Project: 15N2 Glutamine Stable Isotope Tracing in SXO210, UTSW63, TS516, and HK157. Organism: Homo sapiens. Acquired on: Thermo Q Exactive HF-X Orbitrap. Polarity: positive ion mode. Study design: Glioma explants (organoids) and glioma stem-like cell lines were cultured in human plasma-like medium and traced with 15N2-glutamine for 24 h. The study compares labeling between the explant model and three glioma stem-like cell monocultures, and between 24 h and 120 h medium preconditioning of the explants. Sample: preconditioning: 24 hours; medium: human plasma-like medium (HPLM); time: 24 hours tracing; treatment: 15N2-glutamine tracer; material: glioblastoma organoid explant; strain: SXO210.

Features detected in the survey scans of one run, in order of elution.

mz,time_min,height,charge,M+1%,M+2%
80.049,13.55,1.1e5,-,-,-
239.105,13.55,1.0e5,-,-,-
168.068,13.55,8.3e4,-,-,-
120.065,13.55,7.9e4,-,-,-
118.090,13.55,6.3e4,-,-,-
240.093,13.55,6.2e4,-,-,-
113.107,13.55,6.0e4,-,-,-
161.050,13.55,5.6e4,-,-,-
300.468,13.55,4.8e4,-,-,-
156.990,13.55,4.5e4,-,-,-
347.334,13.55,4.3e4,-,-,-
193.158,13.55,4.3e4,-,-,-
274.993,13.55,4.2e4,-,-,-
453.878,13.55,3.6e4,-,-,-
634.449,13.55,3.4e4,-,-,-
203.060,13.57,1.1e5,-,-,-
344.226,13.57,7.3e4,-,-,-
222.083,13.57,5.5e4,-,-,-
418.891,13.57,4.3e4,-,-,-
412.886,13.57,3.8e4,-,-,-
304.898,13.57,3.8e4,-,-,-
209.012,13.57,3.5e4,-,-,-
170.128,13.59,1.2e5,-,-,-
118.110,13.59,5.5e4,-,-,-
229.198,13.59,5.5e4,-,-,-
297.959,13.59,4.7e4,-,-,-
141.065,13.59,4.0e4,-,-,-
205.047,13.59,3.5e4,-,-,-
454.868,13.59,3.3e4,-,-,-
415.323,13.59,3.2e4,-,-,-
403.182,13.61,5.8e4,-,-,-
122.096,13.61,4.9e4,-,-,-
406.202,13.61,3.7e4,-,-,-
150.146,13.61,3.5e4,-,-,-
398.849,13.61,3.4e4,-,-,-
226.179,13.63,2.6e5,-,-,-
194.117,13.63,2.4e5,-,-,-
132.076,13.63,2.4e5,-,-,-
212.152,13.63,1.2e5,-,-,-
590.423,13.63,7.2e4,-,-,-
313.174,13.63,7.2e4,-,-,-
74.061,13.63,6.2e4,-,-,-
296.101,13.63,6.1e4,-,-,-
252.143,13.63,6.0e4,-,-,-
212.070,13.63,5.0e4,-,-,-
194.997,13.63,4.7e4,-,-,-
212.119,13.63,4.3e4,-,-,-
158.117,13.63,4.3e4,-,-,-
85.051,13.63,3.9e4,-,-,-
225.060,13.63,3.9e4,-,-,-
216.011,13.63,3.6e4,-,-,-
202.143,13.63,3.3e4,-,-,-
146.980,13.65,5.1e5,-,-,-
126.102,13.65,3.6e5,-,-,-
239.094,13.65,3.3e5,-,-,-
140.001,13.65,1.7e5,-,-,-
167.033,13.65,1.2e5,-,-,-
109.101,13.65,1.2e5,-,-,-
214.179,13.65,8.7e4,-,-,-
130.159,13.65,7.8e4,-,-,-
262.110,13.65,7.8e4,-,-,-
382.043,13.65,7.8e4,-,-,-
98.060,13.65,7.2e4,-,-,-
200.128,13.65,7.1e4,-,-,-
145.985,13.65,6.2e4,-,-,-
101.060,13.65,5.7e4,-,-,-
496.867,13.65,5.3e4,-,-,-
370.981,13.65,5.1e4,-,-,-
276.961,13.65,4.0e4,-,-,-
95.078,13.65,3.8e4,-,-,-
93.070,13.65,3.2e4,-,-,-
121.028,13.65,3.1e4,-,-,-
202.179,13.67,7.0e4,-,-,-
393.947,13.67,3.9e4,-,-,-
352.970,13.67,3.7e4,-,-,-
207.123,13.67,3.5e4,-,-,-
154.004,13.67,3.1e4,-,-,-
166.097,13.69,1.0e5,-,-,-
466.139,13.69,6.1e4,-,-,-
158.012,13.69,5.8e4,-,-,-
139.987,13.69,4.6e4,-,-,-
185.092,13.69,3.5e4,-,-,-
358.960,13.69,3.4e4,-,-,-
432.886,13.69,3.3e4,-,-,-
144.927,13.71,3.5e5,-,-,-
122.078,13.71,1.6e5,-,-,-
212.089,13.71,1.5e5,-,-,-
290.267,13.71,9.8e4,-,-,-
365.205,13.71,8.0e4,-,-,-
118.083,13.71,7.2e4,-,-,-
142.086,13.71,4.3e4,-,-,-
94.065,13.71,3.5e4,-,-,-
212.083,13.73,5.4e4,-,-,-
220.925,13.73,4.8e4,-,-,-
356.068,13.73,4.5e4,-,-,-
87.044,13.74,1.0e5,-,-,-
256.983,13.74,5.9e4,-,-,-
208.990,13.74,3.9e4,-,-,-
257.932,13.76,5.9e5,-,-,-
225.234,13.76,1.4e5,-,-,-
